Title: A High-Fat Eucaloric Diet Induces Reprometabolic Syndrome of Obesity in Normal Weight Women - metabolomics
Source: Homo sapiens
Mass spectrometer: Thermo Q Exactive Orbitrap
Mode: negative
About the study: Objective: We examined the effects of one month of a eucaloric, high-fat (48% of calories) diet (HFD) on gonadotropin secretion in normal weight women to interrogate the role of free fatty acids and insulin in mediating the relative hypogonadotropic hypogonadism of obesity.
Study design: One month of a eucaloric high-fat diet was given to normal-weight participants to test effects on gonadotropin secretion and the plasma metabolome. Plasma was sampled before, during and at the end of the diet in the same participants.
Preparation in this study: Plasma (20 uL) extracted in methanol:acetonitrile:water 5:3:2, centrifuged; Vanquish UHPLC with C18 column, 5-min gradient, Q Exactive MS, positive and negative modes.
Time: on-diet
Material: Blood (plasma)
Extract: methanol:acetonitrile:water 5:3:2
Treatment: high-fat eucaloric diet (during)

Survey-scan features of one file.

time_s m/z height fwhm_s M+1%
231 271.941 5.1e4 3 -
231 84.021 5.0e4 11 -
231 704.379 4.6e4 4 -
231 146.024 4.4e4 16 -
231 93.000 4.2e4 9 -
231 296.830 3.9e4 3 -
231 254.852 3.8e4 6 -
231 189.058 3.8e4 4 -
231 640.293 3.7e4 3 -
231 524.300 3.7e4 3 -
231 160.087 3.7e4 5 -
231 83.929 3.5e4 6 -
231 325.913 3.2e4 2 -
231 214.859 2.5e5 6 -
231 220.960 1.9e5 12 -
231 221.958 1.6e5 8 -
231 218.852 1.4e5 16 -
231 131.081 1.2e5 8 -
231 519.261 1.1e5 3 41
231 376.297 7.8e4 7 -
231 316.779 7.3e4 4 -
231 222.955 6.7e4 12 -
231 199.850 6.4e4 5 -
231 88.039 6.0e4 3 -
231 233.867 5.6e4 6 -
231 174.863 5.5e4 11 -
231 171.102 5.4e4 14 -
231 145.061 5.3e4 4 -
231 292.837 4.7e4 2 -
231 162.913 4.2e4 5 -
231 241.092 4.1e4 6 -
231 112.936 4.1e4 8 -
231 299.045 3.9e4 4 -
231 215.859 3.7e4 3 -
231 202.928 6.7e4 3 -
231 241.144 3.3e4 2 -
232 554.347 1.4e5 6 32
232 201.135 7.8e4 3 -
232 94.003 5.7e4 6 -
232 375.294 3.2e5 7 -
232 389.310 2.2e5 7 24
232 257.925 1.3e5 14 -
232 103.002 1.3e5 5 -
232 73.028 1.2e5 17 -
232 219.851 1.1e5 12 -
232 156.000 6.8e4 12 -
232 116.071 5.6e4 5 -
232 110.071 1.1e5 8 -
232 521.276 8.0e4 3 -
232 452.279 6.5e4 8 -
232 116.948 5.0e4 14 -
232 161.936 2.6e4 3 -
233 121.039 3.1e5 33 -
233 90.008 1.6e5 3 -
233 98.035 1.4e5 5 -
233 163.952 1.3e5 13 -
233 174.066 1.2e5 12 -
233 94.028 9.8e4 32 -
233 155.035 8.2e4 5 -
233 132.019 6.1e4 7 -
233 149.054 6.1e4 15 -
233 230.105 5.9e4 9 -
233 169.061 5.5e4 11 -
233 200.057 5.5e4 15 -
233 172.051 5.4e4 19 -
233 129.045 5.3e4 11 -
233 197.083 5.3e4 9 -
233 224.094 5.3e4 5 -
233 119.035 5.3e4 3 -
233 153.066 5.2e4 15 -
233 192.077 5.1e4 22 -
233 172.070 4.8e4 11 -
233 126.055 4.3e4 16 -
233 151.070 4.2e4 12 -
233 96.044 4.2e4 23 -
233 139.061 4.2e4 23 -
233 165.041 4.0e4 3 -
233 134.059 3.7e4 7 -
233 158.054 3.7e4 7 -
233 179.093 3.6e4 3 -
233 135.038 3.5e4 14 -
233 92.013 3.3e4 4 -
233 176.093 3.2e4 4 -
233 175.861 2.8e4 4 -
233 104.034 6.4e4 7 -
233 160.070 3.9e4 13 -
233 116.916 3.7e4 4 -
233 149.071 3.5e4 5 -
233 311.897 3.4e4 4 -
234 207.942 1.5e5 13 -
234 228.064 1.1e5 4 -
234 130.086 1.0e5 6 -
234 168.042 6.0e4 5 -
234 116.894 5.6e4 2 -
234 273.883 4.3e4 9 -
234 226.966 3.9e4 4 -
234 538.316 3.5e4 2 -
234 97.930 3.2e4 2 -
234 203.023 3.0e4 4 -
234 160.938 2.3e5 18 -
234 243.909 2.2e5 20 -
234 272.884 1.9e5 10 -
234 206.944 1.7e5 13 -
234 162.934 9.2e4 17 -
234 208.940 7.7e4 12 -
234 228.089 5.8e4 16 -
234 176.970 5.6e4 10 -
234 187.073 5.0e4 9 -
234 164.947 4.9e4 5 -
234 176.057 4.5e4 19 -
234 242.943 4.3e4 4 -
234 299.045 3.1e4 1 -
234 242.080 3.1e4 1 -
234 100.003 1.5e5 9 -
234 236.878 4.7e4 6 -
234 162.966 4.0e4 17 -
234 115.006 3.2e4 23 -
235 116.924 2.1e5 5 -
235 193.926 9.5e4 16 -
235 310.902 6.5e4 11 -
235 240.982 4.1e4 5 -
235 199.919 4.0e4 20 -
235 164.071 3.3e4 3 -
235 208.934 3.2e4 4 -
235 175.079 2.4e4 5 -
235 162.930 2.8e4 3 -
236 119.923 4.0e4 5 -
236 84.989 3.8e4 5 -
236 96.975 3.4e4 3 -
236 198.897 2.6e5 3 -
236 276.874 2.2e5 3 20
236 274.879 8.6e4 3 -
236 176.949 8.2e4 11 -
236 278.930 5.9e4 6 -
236 256.959 5.4e4 6 -
236 144.976 4.9e4 4 -
236 292.946 4.6e4 7 -
236 300.912 4.5e4 3 -
236 199.897 4.0e4 2 -
236 72.992 1.8e5 8 -
236 197.901 1.7e5 3 -
236 234.920 1.2e5 8 -
236 98.971 9.0e4 4 -
236 192.928 8.9e4 15 -
236 102.932 4.4e4 13 -
236 292.891 3.5e4 9 -
237 113.925 3.0e4 6 -
237 240.911 2.9e4 6 -
238 168.077 5.5e4 23 -
238 123.038 3.1e4 8 -
238 232.925 1.7e5 8 -
238 149.936 1.2e5 19 -
238 98.954 9.2e4 10 -
238 275.881 5.4e4 14 -
238 219.088 4.4e4 14 -
238 194.923 3.7e4 9 -
238 125.071 3.6e4 20 -
238 312.899 3.3e4 6 -
238 153.030 3.0e4 5 -
238 155.938 2.4e4 3 -
238 175.098 2.4e4 1 -
238 149.071 2.3e4 4 -
238 183.934 2.0e4 3 -
238 196.885 2.4e5 12 -
238 146.922 1.5e5 17 -
238 148.918 6.3e4 9 -
238 132.029 5.5e4 11 -
238 199.062 4.4e4 18 -
238 197.885 3.4e4 10 -
238 171.006 3.3e4 9 -
238 233.924 3.1e4 6 -
238 165.934 3.1e4 6 -
238 117.065 2.9e4 8 -
238 220.084 2.9e4 3 -
238 175.861 2.4e4 3 -
238 218.068 2.3e4 4 -
239 207.088 4.0e4 18 -
239 192.088 2.7e4 4 -
239 126.019 2.6e4 3 -
239 109.003 2.5e4 5 -
239 116.936 3.5e4 5 -
239 194.056 2.8e4 5 -
239 138.889 2.7e4 5 -
239 178.073 3.4e4 7 -
239 98.043 3.2e4 13 -
239 243.100 2.9e4 4 -
239 231.088 2.5e4 3 -
240 90.932 3.0e4 7 -
240 297.829 2.5e4 5 -
240 90.026 4.3e4 11 -
240 271.023 3.4e4 7 -
241 292.837 1.5e5 7 21
241 196.894 6.9e4 11 -
241 234.820 4.5e4 6 -
241 299.777 3.1e4 5 -
241 200.858 1.8e5 11 -
241 316.779 1.8e5 4 34
241 174.947 1.8e5 29 -
241 337.797 1.0e5 25 -
241 154.974 9.9e4 11 -
